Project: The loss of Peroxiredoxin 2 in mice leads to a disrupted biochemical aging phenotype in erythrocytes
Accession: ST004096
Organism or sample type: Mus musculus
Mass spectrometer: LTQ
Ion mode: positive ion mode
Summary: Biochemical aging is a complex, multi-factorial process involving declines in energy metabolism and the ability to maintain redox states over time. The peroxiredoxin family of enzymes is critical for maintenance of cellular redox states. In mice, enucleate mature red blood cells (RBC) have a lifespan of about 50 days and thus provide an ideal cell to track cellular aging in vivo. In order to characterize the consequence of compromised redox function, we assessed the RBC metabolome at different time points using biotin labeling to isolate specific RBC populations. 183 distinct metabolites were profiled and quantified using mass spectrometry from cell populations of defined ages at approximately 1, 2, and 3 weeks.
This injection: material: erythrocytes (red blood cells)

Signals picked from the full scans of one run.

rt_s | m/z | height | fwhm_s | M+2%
290 | 475.1 | 8.1e3 | 3 | -
290 | 653.0 | 7.3e3 | 3 | -
290 | 665.5 | 6.7e3 | 3 | -
290 | 497.2 | 6.2e3 | 3 | -
291 | 568.3 | 8.4e3 | 3 | -
291 | 779.2 | 8.4e3 | 2 | -
291 | 597.7 | 6.8e3 | 5 | -
291 | 433.2 | 6.5e3 | 3 | -
291 | 526.1 | 1.6e4 | 2 | -
291 | 583.1 | 1.5e4 | 2 | -
291 | 453.2 | 1.3e4 | 4 | -
291 | 810.4 | 1.1e4 | 7 | -
291 | 606.3 | 9.8e3 | 3 | -
291 | 461.4 | 9.6e3 | 4 | -
291 | 480.2 | 9.4e3 | 4 | -
291 | 477.8 | 9.1e3 | 4 | -
291 | 429.4 | 8.1e3 | 3 | -
291 | 594.3 | 8.1e3 | 6 | -
291 | 389.6 | 7.6e3 | 4 | -
291 | 652.1 | 6.3e3 | 6 | -
292 | 411.2 | 4.8e4 | 8 | -
292 | 506.2 | 1.9e4 | 2 | -
292 | 318.2 | 1.8e4 | 3 | -
292 | 412.8 | 1.6e4 | 5 | -
292 | 501.3 | 9.8e3 | 3 | -
292 | 605.2 | 9.2e3 | 2 | -
292 | 341.5 | 9.1e3 | 3 | -
292 | 598.4 | 9.1e3 | 2 | -
292 | 728.5 | 6.8e3 | 2 | -
292 | 459.3 | 2.0e4 | 3 | -
292 | 479.2 | 1.0e4 | 6 | -
292 | 594.9 | 9.1e3 | 5 | -
292 | 590.1 | 9.0e3 | 4 | -
293 | 498.2 | 5.5e4 | 2 | -
293 | 580.2 | 1.5e4 | 2 | -
293 | 482.2 | 1.0e4 | 4 | -
293 | 656.8 | 9.5e3 | 3 | -
293 | 535.7 | 6.5e3 | 5 | -
293 | 620.1 | 6.1e3 | 3 | -
293 | 562.2 | 3.0e4 | 3 | -
293 | 408.4 | 1.4e4 | 7 | -
293 | 537.1 | 1.2e4 | 4 | -
294 | 129.1 | 5.0e4 | 94 | -
294 | 420.1 | 4.1e4 | 2 | -
294 | 423.2 | 2.6e4 | 2 | -
294 | 460.2 | 2.0e4 | 3 | -
294 | 439.2 | 1.1e4 | 8 | -
294 | 540.1 | 8.6e3 | 5 | -
294 | 560.2 | 6.6e3 | 2 | -
294 | 585.5 | 6.3e3 | 2 | -
294 | 343.2 | 4.2e4 | 2 | -
294 | 415.4 | 2.1e4 | 3 | -
294 | 937.0 | 1.5e4 | 3 | -
294 | 835.9 | 1.2e4 | 2 | -
294 | 488.3 | 1.1e4 | 3 | -
294 | 465.1 | 6.8e3 | 2 | -
294 | 807.0 | 6.6e3 | 4 | -
295 | 937.5 | 2.9e4 | 2 | -
295 | 403.4 | 1.8e4 | 2 | -
295 | 425.5 | 1.7e4 | 6 | -
295 | 996.2 | 1.5e4 | 4 | -
295 | 463.2 | 9.1e3 | 3 | -
295 | 457.2 | 8.7e3 | 5 | -
295 | 520.2 | 7.6e3 | 8 | -
295 | 284.2 | 3.3e4 | 2 | -
295 | 375.2 | 1.4e4 | 2 | -
295 | 607.8 | 6.6e3 | 4 | -
295 | 999.7 | 2.0e4 | 3 | -
295 | 342.1 | 1.4e4 | 2 | -
295 | 522.4 | 8.7e3 | 3 | -
295 | 511.4 | 6.5e3 | 4 | -
295 | 558.2 | 6.2e3 | 7 | -
296 | 161.0 | 5.2e4 | 35 | -
296 | 262.0 | 4.7e4 | 3 | -
296 | 410.0 | 2.5e4 | 3 | -
296 | 919.8 | 2.5e4 | 2 | -
296 | 527.3 | 8.3e3 | 2 | -
296 | 547.4 | 5.8e4 | 2 | 13
296 | 503.3 | 3.5e4 | 4 | -
296 | 332.0 | 2.5e4 | 2 | -
296 | 481.1 | 1.3e4 | 3 | -
296 | 496.1 | 1.0e4 | 3 | -
297 | 591.4 | 5.4e4 | 2 | -
297 | 402.3 | 3.5e4 | 3 | -
297 | 412.3 | 2.5e4 | 4 | -
297 | 386.2 | 2.3e4 | 2 | -
297 | 635.4 | 2.1e4 | 2 | -
297 | 408.4 | 2.1e4 | 5 | -
297 | 580.2 | 7.9e3 | 5 | -
297 | 569.2 | 7.0e3 | 2 | -
297 | 493.3 | 6.7e3 | 7 | -
297 | 399.3 | 5.2e4 | 3 | -
297 | 630.2 | 3.0e4 | 3 | -
297 | 385.2 | 2.4e4 | 3 | -
297 | 959.8 | 2.1e4 | 5 | -
297 | 361.2 | 2.0e4 | 5 | -
297 | 473.5 | 1.8e4 | 3 | -
297 | 661.6 | 7.7e3 | 3 | -
297 | 469.5 | 7.6e3 | 7 | -
297 | 735.9 | 7.4e3 | 5 | -
297 | 479.8 | 6.5e3 | 5 | -
297 | 296.2 | 2.0e4 | 16 | -
297 | 674.3 | 1.9e4 | 4 | -
297 | 444.1 | 1.9e4 | 2 | -
297 | 341.1 | 1.4e4 | 10 | -
297 | 681.5 | 1.1e4 | 3 | -
297 | 602.1 | 1.1e4 | 2 | -
297 | 477.3 | 8.8e3 | 5 | -
297 | 739.9 | 6.9e3 | 4 | -
298 | 389.1 | 5.3e4 | 2 | -
298 | 388.2 | 4.6e4 | 2 | -
298 | 352.3 | 4.5e4 | 2 | -
298 | 353.3 | 3.6e4 | 3 | -
298 | 351.2 | 3.2e4 | 2 | -
298 | 331.1 | 2.8e4 | 8 | -
298 | 452.2 | 1.7e4 | 3 | -
298 | 804.9 | 1.5e4 | 3 | -
298 | 113.2 | 1.3e4 | 10 | -
298 | 509.3 | 9.4e3 | 3 | -
298 | 497.0 | 8.0e3 | 3 | -
298 | 829.0 | 7.4e3 | 2 | -
298 | 659.2 | 7.3e3 | 7 | -
298 | 538.4 | 6.5e3 | 7 | -
298 | 329.4 | 3.5e4 | 5 | -
298 | 350.2 | 2.8e4 | 3 | -
298 | 570.1 | 7.2e3 | 8 | -
299 | 971.2 | 1.2e4 | 5 | -
299 | 714.3 | 9.0e3 | 5 | -
299 | 167.0 | 5.5e4 | 96 | -
299 | 977.0 | 2.6e4 | 2 | -
299 | 507.5 | 1.1e4 | 1 | -
299 | 683.3 | 8.2e3 | 10 | -
299 | 615.4 | 8.0e3 | 3 | -
299 | 568.9 | 6.8e3 | 6 | -
300 | 505.4 | 2.3e4 | 3 | -
300 | 886.0 | 1.8e4 | 5 | -
300 | 576.3 | 1.6e4 | 4 | -
300 | 506.5 | 1.3e4 | 5 | -
300 | 593.2 | 8.3e3 | 5 | -
300 | 719.4 | 7.3e3 | 3 | -
300 | 523.1 | 1.8e4 | 3 | -
300 | 433.6 | 1.7e4 | 2 | -
300 | 522.0 | 1.6e4 | 4 | -
300 | 275.2 | 1.4e4 | 12 | -
300 | 521.1 | 1.2e4 | 4 | -
300 | 939.9 | 9.0e3 | 2 | -
300 | 533.2 | 8.7e3 | 5 | -
300 | 777.3 | 7.5e3 | 3 | -
300 | 491.5 | 7.5e3 | 3 | -
300 | 750.5 | 7.3e3 | 3 | -
300 | 829.7 | 6.8e3 | 2 | -
300 | 328.1 | 4.5e4 | 5 | -
300 | 500.3 | 2.4e4 | 3 | -
300 | 447.3 | 1.5e4 | 4 | -
300 | 616.4 | 1.4e4 | 3 | -
300 | 429.3 | 1.1e4 | 3 | -
300 | 523.8 | 9.1e3 | 4 | -
301 | 418.5 | 5.1e4 | 3 | -
301 | 561.4 | 3.5e4 | 2 | -
301 | 512.2 | 3.1e4 | 2 | -
301 | 517.3 | 2.3e4 | 2 | -
301 | 557.2 | 1.7e4 | 2 | -
301 | 607.3 | 1.6e4 | 8 | -
301 | 583.3 | 1.3e4 | 4 | -
301 | 608.3 | 1.1e4 | 7 | -
301 | 614.1 | 6.9e3 | 4 | -
301 | 411.7 | 5.6e4 | 8 | -
301 | 342.1 | 4.0e4 | 3 | -
301 | 437.3 | 3.2e4 | 2 | -
301 | 433.0 | 2.5e4 | 2 | -
301 | 471.2 | 1.2e4 | 6 | -
301 | 430.2 | 1.0e4 | 3 | -
301 | 599.2 | 1.0e4 | 2 | -
301 | 551.3 | 9.3e3 | 4 | -
301 | 715.2 | 8.3e3 | 3 | -
301 | 531.4 | 8.2e3 | 7 | -
302 | 432.2 | 2.7e4 | 3 | -
302 | 434.8 | 2.2e4 | 6 | -
302 | 483.6 | 1.3e4 | 5 | -
302 | 552.2 | 1.1e4 | 3 | -
302 | 628.2 | 8.7e3 | 5 | -
302 | 253.2 | 5.6e4 | 2 | -
302 | 458.2 | 1.2e4 | 4 | -
302 | 530.1 | 1.0e4 | 3 | -
302 | 457.2 | 9.3e3 | 5 | -
302 | 662.1 | 6.2e3 | 4 | -
303 | 644.4 | 2.8e4 | 4 | -
303 | 243.2 | 2.6e4 | 7 | -
303 | 388.4 | 1.6e4 | 4 | -
303 | 709.5 | 1.2e4 | 4 | -
303 | 595.4 | 7.9e3 | 4 | -
303 | 326.4 | 4.7e4 | 2 | -
303 | 644.2 | 3.9e4 | 3 | -
303 | 375.3 | 3.8e4 | 2 | -
303 | 649.4 | 3.3e4 | 2 | -
303 | 306.0 | 3.0e4 | 3 | -
303 | 276.1 | 2.5e4 | 12 | -
303 | 371.3 | 2.0e4 | 10 | -
303 | 479.0 | 1.5e4 | 3 | -
303 | 508.4 | 9.5e3 | 5 | -
